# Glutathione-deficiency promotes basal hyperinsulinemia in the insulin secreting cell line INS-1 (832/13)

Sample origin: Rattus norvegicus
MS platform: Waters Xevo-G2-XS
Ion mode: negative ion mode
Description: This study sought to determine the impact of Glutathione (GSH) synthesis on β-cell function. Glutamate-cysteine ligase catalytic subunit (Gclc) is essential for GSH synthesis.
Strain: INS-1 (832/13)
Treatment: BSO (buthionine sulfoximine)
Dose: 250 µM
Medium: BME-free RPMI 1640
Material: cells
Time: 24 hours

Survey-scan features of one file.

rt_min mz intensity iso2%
8.00 461.949 1.1e4 -
8.00 497.969 9.0e3 -
8.00 1155.751 8.4e3 -
8.00 555.065 7.9e3 -
8.00 384.000 7.3e3 -
8.00 585.952 6.2e3 -
8.01 217.119 2.1e4 -
8.01 256.899 1.7e4 -
8.01 1050.489 1.1e4 -
8.01 1155.550 1.0e4 -
8.01 132.029 9.2e3 -
8.01 1050.990 7.0e3 -
8.01 1050.231 6.8e3 -
8.01 145.375 3.6e4 -
8.01 538.150 2.0e4 -
8.01 280.105 9.8e3 -
8.01 227.099 9.7e3 -
8.01 469.201 8.1e3 -
8.01 584.137 7.9e3 -
8.01 151.117 7.6e3 -
8.01 1155.853 7.4e3 -
8.01 145.896 5.9e3 -
8.02 319.062 9.4e3 -
8.02 881.854 7.3e3 -
8.02 130.086 6.1e3 -
8.02 204.049 5.4e3 -
8.03 535.083 4.6e4 -
8.03 328.923 2.2e4 -
8.03 1071.177 7.1e3 -
8.03 533.172 6.6e3 -
8.03 435.123 6.0e3 -
8.03 346.934 5.3e3 -
8.03 431.092 7.9e4 -
8.03 352.965 7.5e4 3
8.03 449.319 5.1e4 -
8.03 369.094 3.4e4 -
8.03 543.963 2.0e4 -
8.03 519.967 1.4e4 -
8.03 522.214 8.5e3 -
8.03 345.092 7.7e3 -
8.04 431.096 7.3e4 -
8.04 442.018 5.3e4 -
8.04 96.967 9.1e3 -
8.04 248.970 5.9e3 -
8.04 595.175 5.5e3 -
8.04 773.197 2.5e4 16
8.04 254.990 2.1e4 -
8.04 975.299 1.9e4 15
8.05 706.290 1.5e4 -
8.06 479.960 3.5e4 -
8.06 478.975 1.0e4 -
8.06 248.973 6.1e3 -
8.06 446.075 5.5e3 -
8.06 176.935 2.3e4 -
8.06 314.906 7.4e3 -
8.06 765.098 5.3e3 -
8.07 338.988 2.2e4 -
8.07 445.085 8.5e3 -
8.08 472.037 5.8e3 -
8.10 398.824 3.0e4 -
8.10 318.857 1.2e4 -
8.10 1118.454 5.9e3 -
8.10 976.336 5.3e3 -
8.11 1198.411 9.3e3 -
8.11 1118.252 6.2e3 -
8.11 1198.563 7.0e3 -
8.12 984.299 9.2e3 -
8.12 1118.516 6.0e3 -
8.16 1137.354 3.1e4 21
8.16 294.879 6.0e3 -
8.16 556.163 6.9e3 -
8.16 1113.348 6.0e3 -
8.17 159.112 1.0e4 -
8.17 609.205 9.6e3 -
8.17 552.004 8.5e3 -
8.19 1119.319 7.6e3 -
8.19 1198.767 1.8e4 -
8.19 1049.608 1.1e4 -
8.19 1120.052 8.6e3 -
8.19 478.790 7.1e3 -
8.19 987.569 5.8e3 -
8.20 1198.341 6.7e4 -
8.20 1198.484 5.2e4 -
8.20 1198.624 3.4e4 -
8.20 986.691 2.8e4 -
8.20 986.808 2.2e4 -
8.20 1198.840 1.7e4 -
8.20 1199.697 1.4e4 -
8.20 1197.053 1.4e4 -
8.20 1199.911 1.3e4 -
8.20 1119.715 1.3e4 -
8.20 1119.582 1.1e4 -
8.20 882.828 1.1e4 -
8.20 988.804 1.0e4 -
8.20 987.984 8.8e3 -
8.20 1197.195 8.4e3 -
8.20 1051.043 6.7e3 -
8.20 988.101 6.3e3 -
8.20 1122.455 6.0e3 -
8.20 1051.166 5.7e3 -
